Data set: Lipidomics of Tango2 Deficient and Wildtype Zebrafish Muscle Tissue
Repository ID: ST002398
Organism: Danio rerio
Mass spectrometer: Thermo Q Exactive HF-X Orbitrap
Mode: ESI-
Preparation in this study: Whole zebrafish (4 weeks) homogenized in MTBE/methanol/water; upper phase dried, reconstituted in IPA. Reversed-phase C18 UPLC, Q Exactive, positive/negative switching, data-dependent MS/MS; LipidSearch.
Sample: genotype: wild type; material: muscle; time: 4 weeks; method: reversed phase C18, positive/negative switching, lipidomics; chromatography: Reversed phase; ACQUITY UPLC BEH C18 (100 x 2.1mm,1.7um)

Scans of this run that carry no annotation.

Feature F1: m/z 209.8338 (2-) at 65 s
127.8695; 1.00
129.8665; 0.48
159.8596; 0.25
161.8567; 0.13
164.8356; 0.38
165.8435; 0.37
209.8336; 0.05

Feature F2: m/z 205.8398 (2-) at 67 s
125.8725; 1.00
157.8626; 0.26
160.8416; 0.30
161.8495; 0.27

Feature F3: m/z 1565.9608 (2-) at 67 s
149.4062; 0.15
160.4316; 0.16
170.6395; 0.18
215.3529; 0.21
215.3805; 0.87
215.4023; 1.00
215.4244; 0.34
262.5645; 0.16
301.6488; 0.34
366.3492; 0.17
609.8638; 0.19
710.7710; 0.25

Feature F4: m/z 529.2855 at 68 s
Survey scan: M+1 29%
96.9592; 0.09
218.9800; 0.02
529.2851; 1.00

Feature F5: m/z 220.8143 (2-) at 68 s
160.8417; 0.05
162.8386; 1.00
220.8141; 0.07

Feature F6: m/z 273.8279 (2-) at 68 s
68.9947; 0.08
112.9847; 0.23
144.8709; 0.08
160.8416; 0.05
179.8402; 1.00
238.8583; 0.05
273.8277; 0.15

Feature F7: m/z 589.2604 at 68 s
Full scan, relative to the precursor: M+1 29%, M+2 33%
531.3008; 1.00
589.2595; 0.29

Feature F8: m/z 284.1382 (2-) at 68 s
79.9564; 0.72
95.9513; 0.03
96.9591; 0.18
112.9847; 0.04
125.8725; 0.11
235.1009; 0.05
238.8586; 0.04
284.1380; 1.00
333.1754; 0.03

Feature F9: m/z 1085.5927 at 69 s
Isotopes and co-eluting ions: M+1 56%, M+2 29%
215.1526; 0.09
531.3008; 1.00
1085.5905; 0.12

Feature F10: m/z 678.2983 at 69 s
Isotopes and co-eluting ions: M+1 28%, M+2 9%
96.9587; 0.05
124.0070; 0.09
531.3007; 1.00
678.2991; 0.12

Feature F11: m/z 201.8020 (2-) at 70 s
57.0336; 0.19
57.9747; 0.18
59.0127; 0.19
60.7806; 0.18
60.7836; 0.12
72.0081; 0.16
73.0282; 0.09
87.0079; 1.00
88.0392; 0.17
97.0648; 0.17
106.0416; 0.31
107.0492; 0.60
113.0598; 0.32
130.0863; 0.16
139.0758; 0.16
148.1580; 0.09
157.0867; 0.18
157.1344; 0.11
159.8930; 0.19
215.5964; 0.62
215.6226; 0.38
220.0589; 0.15

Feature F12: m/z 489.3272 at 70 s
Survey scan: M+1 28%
57.0335; 0.04
59.0127; 0.02
60.9151; 0.02
68.9948; 0.03
79.9564; 0.16
80.9642; 0.03
87.0078; 0.05
96.9592; 0.40
97.0648; 0.02
99.0442; 0.02
112.9848; 0.06
113.0601; 0.03
235.1020; 0.02
347.1913; 0.04
489.3271; 1.00

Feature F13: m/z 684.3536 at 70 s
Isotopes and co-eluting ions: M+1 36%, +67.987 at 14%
96.9593; 0.05
112.9846; 0.06
215.0936; 0.08
215.1199; 0.07
531.3008; 1.00
532.3002; 0.05
684.3578; 0.08

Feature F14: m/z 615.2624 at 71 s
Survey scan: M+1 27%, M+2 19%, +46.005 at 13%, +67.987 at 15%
68.9948; 0.04
112.9846; 0.09
531.3007; 1.00

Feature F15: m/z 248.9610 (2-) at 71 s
58.9904; 0.12
68.9947; 0.26
112.9847; 0.93
152.9776; 0.06
154.9732; 1.00

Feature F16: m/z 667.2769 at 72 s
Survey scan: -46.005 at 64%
52.0693; 0.06
57.0335; 0.12
68.9948; 0.38
87.0078; 0.13
95.0240; 0.05
97.0648; 0.16
112.9846; 0.78
113.0602; 0.09
125.9122; 0.06
435.0367; 0.05
531.3008; 1.00
553.2792; 0.29
610.5231; 0.06

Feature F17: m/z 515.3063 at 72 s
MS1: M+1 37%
57.0335; 0.01
60.9146; 0.01
60.9177; 0.01
68.9947; 0.01
87.0076; 0.01
96.9591; 0.05
97.0651; 0.01
112.9846; 0.02
121.0283; 0.02
133.0654; 0.01
165.0187; 0.01
177.0556; 0.01
515.3052; 1.00

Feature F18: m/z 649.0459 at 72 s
57.0335; 0.03
59.0128; 0.02
68.9947; 0.13
87.0075; 0.03
97.0649; 0.02
99.0442; 0.03
112.9848; 0.21
113.0600; 0.02
176.0710; 0.02
191.9742; 0.06
213.0148; 0.03
219.0330; 0.05
275.0259; 0.02
347.0101; 0.02
353.0217; 0.04
367.0175; 0.03
386.0197; 0.05
387.0262; 0.03
435.0231; 0.21
531.3058; 0.03
629.0380; 0.04
649.0447; 1.00

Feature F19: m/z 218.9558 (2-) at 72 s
57.0337; 0.17
60.5621; 0.16
87.0077; 0.42
88.0395; 1.00
89.0427; 0.20
99.0438; 0.12
132.9903; 0.12
133.0646; 0.20
146.0813; 0.48
147.0852; 0.20
151.0254; 0.13
157.0643; 0.12
170.9873; 0.18
174.9897; 0.83
175.0374; 0.17
175.0760; 0.12
178.9925; 0.25
190.9909; 0.19
191.0708; 0.14
198.9820; 0.20
198.9998; 0.29
201.1122; 0.12

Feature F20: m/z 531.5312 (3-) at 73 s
531.3007; 1.00
532.3042; 0.09

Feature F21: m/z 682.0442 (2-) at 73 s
57.0336; 0.05
59.0129; 0.04
60.6817; 0.06
60.6849; 0.06
68.9948; 0.20
87.0077; 0.07
99.0441; 0.08
112.9846; 0.41
124.6648; 0.07
143.0111; 0.18
213.0141; 0.40
216.5165; 0.39
229.0091; 0.05
238.1810; 0.05
239.0124; 0.05
453.0340; 1.00
550.1637; 0.04
650.0486; 0.12
682.0413; 0.48

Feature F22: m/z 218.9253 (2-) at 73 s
57.0335; 0.16
60.7429; 0.16
60.7461; 0.19
71.0127; 0.12
87.0079; 0.49
88.0394; 0.70
89.0234; 0.11
89.0428; 0.14
133.0652; 0.31
146.0814; 0.30
147.0847; 0.23
170.9868; 0.18
173.0605; 0.17
174.9893; 0.69
175.0379; 0.17
178.9920; 0.16
190.9909; 0.25
191.0717; 0.19
198.9815; 0.21
198.9998; 0.32
201.1130; 0.17
215.8756; 1.00

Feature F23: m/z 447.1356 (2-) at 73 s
57.0335; 0.07
59.0127; 0.02
60.7436; 0.02
71.0129; 0.01
73.0284; 0.02
78.9580; 0.07
87.0078; 0.11
95.0491; 0.03
97.0648; 0.05
99.0444; 0.04
113.0598; 0.05
127.0391; 0.02
145.0500; 0.02
149.0003; 0.05
159.0658; 0.02
179.0110; 0.02
185.0817; 0.01
188.1188; 0.02
215.8675; 0.08
232.1090; 0.02
259.1193; 0.02
447.1352; 1.00

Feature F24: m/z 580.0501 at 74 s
57.0335; 0.03
59.0129; 0.01
68.9947; 0.01
87.0076; 0.02
95.0492; 0.01
97.0649; 0.02
99.0443; 0.01
112.0512; 0.01
112.9844; 0.02
113.0596; 0.01
141.0422; 0.01
177.0555; 0.01
309.2456; 0.01
347.0305; 0.01
367.0348; 0.08
425.6889; 0.01
454.2712; 0.01
491.0453; 0.02
543.9619; 0.01
559.0356; 0.02
560.0415; 0.02
580.0500; 1.00

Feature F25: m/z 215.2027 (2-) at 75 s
57.0336; 0.16
59.0128; 0.17
73.0284; 0.15
85.0282; 0.06
87.0078; 0.27
89.0231; 0.06
97.0646; 0.09
104.0338; 0.06
111.0807; 0.11
113.0595; 0.07
125.0964; 0.47
127.0761; 0.10
148.0424; 0.06
153.0913; 0.26
153.1278; 0.34
159.0419; 0.05
166.9914; 0.07
171.1022; 1.00
171.1374; 0.09
194.9880; 0.14
197.0811; 0.06
197.1174; 0.14

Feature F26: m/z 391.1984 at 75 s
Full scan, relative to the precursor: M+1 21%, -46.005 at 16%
57.0336; 0.71
59.0129; 0.18
73.0286; 0.15
83.0495; 0.12
87.0078; 1.00
95.0492; 0.54
96.9588; 0.12
97.0648; 0.53
99.0441; 0.34
111.0447; 0.09
113.0601; 0.61
127.0394; 0.09
143.0706; 0.14
145.0502; 0.26
159.0649; 0.24
185.0811; 0.10
215.9863; 0.35
216.0121; 0.16
259.1192; 0.23
330.9829; 0.11
333.1553; 0.24
370.9965; 0.19

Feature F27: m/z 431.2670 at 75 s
57.0335; 0.34
59.0128; 0.16
87.0077; 0.46
89.0237; 0.10
95.0491; 0.17
97.0649; 0.21
99.0444; 0.10
113.0599; 0.28
120.0564; 0.08
131.0480; 0.17
134.0352; 0.17
143.0710; 0.09
154.1233; 0.22
159.0661; 0.09
173.0580; 0.37
187.0979; 0.08
188.1189; 1.00
199.0372; 0.54
215.9868; 0.30
231.0751; 0.83
232.1090; 0.57
249.1358; 0.23

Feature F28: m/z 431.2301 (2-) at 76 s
57.0336; 0.33
59.0128; 0.13
87.0078; 0.43
95.0494; 0.13
97.0650; 0.16
99.0445; 0.11
106.0403; 0.09
113.0599; 0.27
131.0483; 0.18
134.0354; 0.23
154.1231; 0.24
159.0660; 0.08
173.0576; 0.35
187.0974; 0.08
188.1191; 1.00
199.0374; 0.45
215.8572; 0.21
231.0751; 0.80
232.1092; 0.74
249.1361; 0.23
411.0034; 0.09
431.2297; 0.20

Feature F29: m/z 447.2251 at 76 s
57.0335; 0.59
59.0127; 0.19
73.0287; 0.14
78.9580; 1.00
87.0077; 0.91
95.0492; 0.24
97.0646; 0.34
99.0441; 0.36
112.9846; 0.09
113.0597; 0.38
129.0547; 0.10
143.0708; 0.12
145.0503; 0.15
149.0003; 0.67
159.0662; 0.22
179.0114; 0.18
185.0814; 0.12
188.1182; 0.17
232.1093; 0.22
249.1356; 0.09
259.1200; 0.16
417.1216; 0.13

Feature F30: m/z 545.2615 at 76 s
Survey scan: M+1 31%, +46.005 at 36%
57.0335; 0.12
59.0128; 0.08
68.9947; 0.51
87.0078; 0.15
95.0495; 0.04
97.0648; 0.08
99.0441; 0.05
112.9847; 1.00
113.0599; 0.05
121.0287; 0.05
133.0654; 0.07
149.0602; 0.04
177.0556; 0.07

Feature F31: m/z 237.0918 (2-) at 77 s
79.9564; 0.11
80.9642; 0.01
96.9588; 0.01
106.9799; 0.02
193.0655; 0.01
207.0809; 0.01
216.9897; 0.01
217.4290; 0.01
237.0916; 1.00

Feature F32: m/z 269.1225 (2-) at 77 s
57.0336; 0.04
59.0127; 0.01
72.9921; 0.06
73.0285; 0.04
78.9577; 0.01
87.0075; 0.01
135.0305; 0.05
136.0349; 0.02
137.0346; 0.01
181.1591; 0.05
184.0190; 0.01
197.0277; 0.05
198.0354; 0.04
207.1383; 0.01
207.1741; 0.01
217.9094; 0.01
225.1496; 0.03
225.1858; 0.02
228.9885; 0.01
248.9955; 0.02
251.1655; 0.05
269.1214; 1.00

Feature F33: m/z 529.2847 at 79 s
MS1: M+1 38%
57.0336; 0.02
59.0129; 0.01
73.0283; 0.01
87.0077; 0.02
96.9592; 0.11
97.0651; 0.01
99.0441; 0.01
112.9847; 0.01
113.0601; 0.01
121.0284; 0.02
133.0652; 0.01
143.0705; 0.01
165.0186; 0.02
177.0553; 0.02
260.8561; 0.01
506.8777; 0.01
529.2848; 1.00

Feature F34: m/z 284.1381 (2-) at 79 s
79.9564; 0.68
80.9642; 0.03
95.9515; 0.03
96.9592; 0.15
235.1006; 0.04
284.1382; 1.00

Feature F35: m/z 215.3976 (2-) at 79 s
57.0335; 0.18
59.0127; 0.15
73.0286; 0.20
87.0079; 0.34
89.0234; 0.16
97.0649; 0.14
104.0345; 0.18
111.0808; 0.22
125.0964; 0.50
127.0752; 0.10
137.0955; 0.07
148.0426; 0.09
153.0915; 0.31
153.1278; 1.00
154.1306; 0.07
166.9911; 0.07
171.1022; 0.99
171.1378; 0.16
172.1050; 0.10
194.9862; 0.13
197.1183; 0.20
219.1353; 0.09

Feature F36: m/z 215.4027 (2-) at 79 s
57.0335; 0.17
59.0128; 0.21
71.0126; 0.08
73.0285; 0.18
87.0077; 0.22
89.0234; 0.16
97.0646; 0.08
104.0344; 0.17
111.0805; 0.17
115.0196; 0.08
125.0964; 0.52
127.0751; 0.10
148.0423; 0.08
153.0919; 0.29
153.1279; 0.99
154.1307; 0.08
171.1021; 1.00
171.1374; 0.12
172.1048; 0.08
194.9878; 0.14
197.1181; 0.26
216.9627; 0.20

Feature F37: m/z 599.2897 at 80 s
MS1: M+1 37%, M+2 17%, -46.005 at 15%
531.3005; 1.00

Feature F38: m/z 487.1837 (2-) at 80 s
57.0335; 0.20
59.0127; 0.08
60.5508; 0.05
60.5538; 0.04
73.0397; 0.75
87.0078; 0.18
89.0234; 0.05
96.9592; 0.06
97.0648; 0.13
99.0442; 0.05
112.9846; 0.07
113.0597; 0.10
137.0237; 0.04
173.0573; 0.09
219.4671; 0.09
219.4929; 0.11
259.1069; 1.00
487.1834; 0.62

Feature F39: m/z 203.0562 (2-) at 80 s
71.0128; 0.13
73.0284; 0.08
75.0078; 0.08
85.0285; 0.07
87.0078; 0.13
87.0443; 0.04
95.0129; 0.07
99.0078; 1.00
113.0235; 0.09
116.0497; 0.08
127.0390; 0.05
129.0185; 0.08
140.0109; 0.04
145.0499; 0.07
155.0343; 0.06
159.0422; 0.73
171.0295; 0.10
203.0560; 0.26

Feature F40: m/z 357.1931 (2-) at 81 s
57.0336; 0.35
59.0127; 0.22
60.7170; 0.09
73.0284; 0.21
83.0492; 0.09
87.0078; 1.00
87.0443; 0.08
89.0233; 0.09
97.0649; 0.27
99.0442; 0.11
111.0807; 0.08
113.0600; 0.34
125.0598; 0.18
130.0867; 0.09
143.0708; 0.34
216.1322; 0.37
247.1536; 0.23
248.1658; 0.10
249.1692; 0.42
295.2278; 0.10
339.2189; 0.16
357.1919; 0.51

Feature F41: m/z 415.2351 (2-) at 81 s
57.0335; 0.40
59.0128; 0.29
73.0283; 0.21
87.0077; 1.00
87.0441; 0.11
89.0234; 0.13
95.0493; 0.14
97.0648; 0.36
99.0440; 0.17
113.0598; 0.39
125.0596; 0.13
129.0552; 0.14
139.0755; 0.11
143.0707; 0.36
185.0815; 0.11
196.0719; 0.16
217.4454; 0.10
217.4699; 0.42
243.1240; 0.11
306.9980; 0.14
327.0043; 0.16
395.0079; 0.14

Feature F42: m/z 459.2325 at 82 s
57.0334; 0.04
59.0128; 0.02
60.9200; 0.03
78.9578; 0.04
87.0076; 0.05
97.0646; 0.03
113.0594; 0.03
191.1076; 0.46
215.0695; 0.16
245.0910; 0.53
459.2299; 1.00

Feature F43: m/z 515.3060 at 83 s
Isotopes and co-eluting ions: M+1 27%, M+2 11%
57.0333; 0.01
60.9156; 0.01
87.0079; 0.01
96.9591; 0.07
97.0652; 0.01
112.9850; 0.01
121.0286; 0.01
148.1043; 0.01
165.0197; 0.01
195.2281; 0.01
301.7035; 0.01
475.0042; 0.01
515.3057; 1.00

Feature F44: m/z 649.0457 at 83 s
57.0338; 0.02
65.9438; 0.01
68.9947; 0.03
97.0641; 0.02
112.9845; 0.05
191.9746; 0.02
213.0150; 0.03
367.0201; 0.02
387.0264; 0.02
434.0276; 0.02
435.0220; 0.21
528.4060; 0.02
580.0510; 0.03
629.0362; 0.03
642.5237; 0.01
649.0453; 1.00

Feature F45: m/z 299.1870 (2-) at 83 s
57.0336; 0.10
59.0128; 0.07
73.0285; 0.08
87.0078; 0.47
88.0396; 0.04
97.0649; 0.08
109.0649; 0.03
113.0601; 0.06
125.0601; 0.03
143.0707; 0.06
211.1711; 0.03
213.1498; 0.04
215.0695; 0.14
215.0949; 0.03
225.1493; 0.06
237.1861; 0.17
253.1811; 0.10
255.1945; 0.06
263.1660; 0.07
278.9853; 0.08
281.1772; 0.15
299.1877; 1.00

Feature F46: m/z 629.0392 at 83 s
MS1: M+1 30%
57.0336; 0.02
60.9181; 0.04
87.0076; 0.01
99.9616; 0.01
112.9849; 0.02
113.0605; 0.02
215.0190; 0.03
215.0465; 0.09
215.0832; 0.10
215.1118; 0.02
472.7514; 0.02
609.0280; 0.02
629.0396; 1.00

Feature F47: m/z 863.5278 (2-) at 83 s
213.0132; 0.32
347.0098; 0.31
435.0194; 1.00
580.0515; 0.54
650.0549; 0.33
702.6998; 0.39

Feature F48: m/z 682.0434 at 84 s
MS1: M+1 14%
57.0335; 0.05
92.9951; 0.04
112.9848; 0.07
143.0109; 0.17
213.0145; 0.32
217.9233; 0.15
217.9484; 0.08
229.0096; 0.05
401.8281; 0.04
453.0336; 1.00
650.0511; 0.08
682.0435; 0.51

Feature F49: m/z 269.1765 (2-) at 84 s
57.0335; 0.05
59.0127; 0.02
72.0206; 0.05
72.9921; 0.15
73.0286; 0.06
129.0547; 0.05
135.0300; 0.04
139.1119; 0.03
181.1587; 0.06
195.1378; 0.04
197.0270; 0.07
197.1538; 0.04
198.0351; 0.05
207.1395; 0.03
217.2596; 0.08
225.1493; 0.05
225.1869; 0.06
227.1658; 0.05
228.9883; 0.06
248.9978; 0.06
251.1652; 0.15
269.1756; 1.00

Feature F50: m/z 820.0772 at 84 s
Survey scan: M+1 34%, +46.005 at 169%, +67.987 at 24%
60.9127; 0.61
97.0644; 0.26
112.9848; 0.31
351.2119; 0.18
482.9897; 0.18
588.9708; 0.18
701.6050; 0.41
820.0758; 1.00

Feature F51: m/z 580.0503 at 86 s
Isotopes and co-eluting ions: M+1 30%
57.0335; 0.01
87.1099; 0.01
112.9849; 0.01
177.0555; 0.01
272.9940; 0.01
347.0294; 0.01
367.0351; 0.09
381.0873; 0.01
403.0424; 0.01
474.4469; 0.01
474.5228; 0.01
491.0427; 0.02
501.6853; 0.01
559.0388; 0.02
560.0490; 0.01
560.4603; 0.01
562.0690; 0.01
580.0503; 1.00

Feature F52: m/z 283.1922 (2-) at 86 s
57.0335; 0.05
59.0130; 0.03
73.0282; 0.03
79.9563; 0.18
87.0078; 0.03
88.0396; 0.03
96.9593; 0.04
97.0644; 0.03
99.0808; 0.03
101.0596; 0.04
197.0274; 0.03
198.0358; 0.04
214.9932; 0.03
216.9904; 0.08
219.0197; 0.05
221.1906; 0.06
239.1666; 0.04
239.2018; 0.36
239.2275; 0.03
262.9943; 0.06
265.1814; 0.29
283.1924; 1.00

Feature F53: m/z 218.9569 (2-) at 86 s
60.5885; 0.12
87.0080; 0.11
88.0397; 0.23
89.0235; 0.23
91.9013; 0.07
116.9452; 0.09
133.0649; 0.19
135.0239; 0.11
154.9940; 0.10
162.1049; 0.09
170.9871; 0.28
173.0609; 0.13
174.9897; 1.00
175.0187; 0.09
175.0375; 0.28
175.1117; 0.15
178.9922; 0.47
190.9890; 0.43
191.0717; 0.13
198.9843; 0.40
198.9998; 0.46
199.0188; 0.15

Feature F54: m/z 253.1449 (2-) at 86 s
209.1546; 1.00
209.1911; 0.04
253.1452; 0.13

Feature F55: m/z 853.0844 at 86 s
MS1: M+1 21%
60.9128; 0.70
99.0080; 0.35
112.9849; 0.41
213.0145; 0.37
215.0183; 0.24
285.7886; 0.29
384.1176; 0.25
419.3402; 0.22
586.9669; 0.28
702.2686; 0.30
702.3946; 0.41
755.9600; 0.24
771.2755; 0.24
853.0878; 1.00

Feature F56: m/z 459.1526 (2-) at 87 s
78.9577; 0.06
191.1075; 0.71
215.6149; 0.20
245.0909; 1.00
459.1518; 0.23

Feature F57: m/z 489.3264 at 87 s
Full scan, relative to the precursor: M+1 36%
57.0335; 0.03
60.9217; 0.04
79.9564; 0.25
80.9640; 0.05
87.0075; 0.02
96.9593; 0.59
97.0646; 0.03
221.1546; 0.03
235.1005; 0.04
347.1887; 0.04
489.3259; 1.00

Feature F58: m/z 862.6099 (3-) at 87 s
215.1718; 1.00

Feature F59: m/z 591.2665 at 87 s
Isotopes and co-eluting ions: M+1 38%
55.9120; 0.03
57.0337; 0.04
79.9565; 0.15
96.9591; 0.15
113.0600; 0.04
118.9412; 0.07
169.8893; 0.04
215.1622; 0.51
304.1769; 0.04
445.2991; 0.08
471.3152; 0.09
487.3125; 0.07
511.3093; 0.18
531.2949; 0.05
591.2654; 1.00

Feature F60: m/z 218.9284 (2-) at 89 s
54.1804; 0.11
60.7305; 0.11
60.7334; 0.12
67.3760; 0.09
88.7245; 0.10
89.0234; 0.17
132.9904; 0.19
133.0653; 0.18
137.9383; 0.09
140.6603; 0.09
170.9877; 0.36
171.0039; 0.11
174.9895; 0.88
175.0372; 0.23
178.9927; 0.44
179.3861; 0.09
189.8991; 0.11
190.9910; 0.26
191.0721; 0.12
198.9824; 0.39
199.0005; 0.56
215.9979; 1.00

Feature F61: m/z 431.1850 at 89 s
78.9581; 0.15
87.0076; 0.07
96.9590; 0.08
113.0598; 0.05
143.0496; 0.05
163.0158; 0.07
171.0555; 0.09
173.0578; 0.43
187.0971; 0.04
199.0374; 0.75
215.9772; 0.17
216.0036; 0.12
231.0095; 0.06
231.0750; 1.00
355.1685; 0.06
390.9921; 0.09
411.0028; 0.13
431.1849; 0.05

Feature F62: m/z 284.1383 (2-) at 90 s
79.9564; 0.69
96.9592; 0.16
213.0702; 0.03
215.6869; 0.03
235.1009; 0.04
284.1383; 1.00
333.1748; 0.03

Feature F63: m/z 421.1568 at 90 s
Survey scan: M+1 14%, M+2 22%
57.0334; 0.05
80.9642; 1.00
96.9593; 0.27
97.0646; 0.05
169.8299; 0.05
215.9825; 0.10
216.0074; 0.47
237.8165; 0.05
341.2709; 0.09
380.9984; 0.08
401.0024; 0.06
